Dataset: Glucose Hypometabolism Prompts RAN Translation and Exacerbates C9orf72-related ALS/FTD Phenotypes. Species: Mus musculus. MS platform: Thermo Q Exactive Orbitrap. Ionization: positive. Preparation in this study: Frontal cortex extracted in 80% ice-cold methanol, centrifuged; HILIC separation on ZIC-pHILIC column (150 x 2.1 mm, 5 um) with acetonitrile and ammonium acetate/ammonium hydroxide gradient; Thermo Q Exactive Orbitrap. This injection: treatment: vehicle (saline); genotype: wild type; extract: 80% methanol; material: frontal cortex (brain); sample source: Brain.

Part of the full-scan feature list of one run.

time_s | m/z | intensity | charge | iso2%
623 | 265.084 | 1.4e5 | - | -
623 | 126.127 | 1.3e5 | - | -
623 | 155.081 | 6.7e4 | - | -
623 | 97.039 | 6.5e4 | - | -
623 | 179.063 | 5.7e4 | - | -
623 | 209.016 | 5.4e4 | - | -
623 | 136.112 | 5.4e4 | - | -
623 | 119.060 | 5.2e4 | - | -
623 | 144.138 | 5.1e4 | - | -
623 | 186.033 | 3.4e4 | - | -
624 | 266.122 | 2.6e5 | - | -
624 | 73.789 | 2.0e5 | - | -
624 | 201.053 | 1.7e5 | - | -
624 | 102.127 | 1.1e5 | - | -
624 | 159.157 | 1.0e5 | - | -
624 | 115.063 | 9.8e4 | - | -
624 | 115.094 | 9.5e4 | - | -
624 | 258.074 | 8.7e4 | - | -
624 | 73.788 | 7.3e4 | - | -
624 | 389.238 | 7.1e4 | - | -
624 | 247.128 | 7.0e4 | - | -
624 | 189.097 | 6.5e4 | - | -
624 | 536.163 | 6.1e4 | - | -
624 | 84.080 | 5.0e4 | - | -
624 | 542.066 | 4.6e4 | - | -
624 | 137.107 | 4.1e4 | - | -
624 | 73.900 | 3.6e4 | - | -
624 | 147.094 | 3.4e4 | - | -
624 | 251.184 | 2.7e4 | - | -
625 | 116.034 | 1.1e5 | - | -
625 | 167.081 | 7.4e4 | - | -
625 | 141.065 | 7.2e4 | - | -
625 | 508.103 | 7.0e4 | - | -
625 | 157.060 | 7.0e4 | - | -
625 | 120.080 | 6.8e4 | - | -
625 | 138.091 | 6.7e4 | - | -
625 | 152.081 | 6.3e4 | - | -
625 | 132.068 | 5.9e4 | - | -
625 | 109.076 | 5.6e4 | - | -
625 | 350.119 | 5.5e4 | - | -
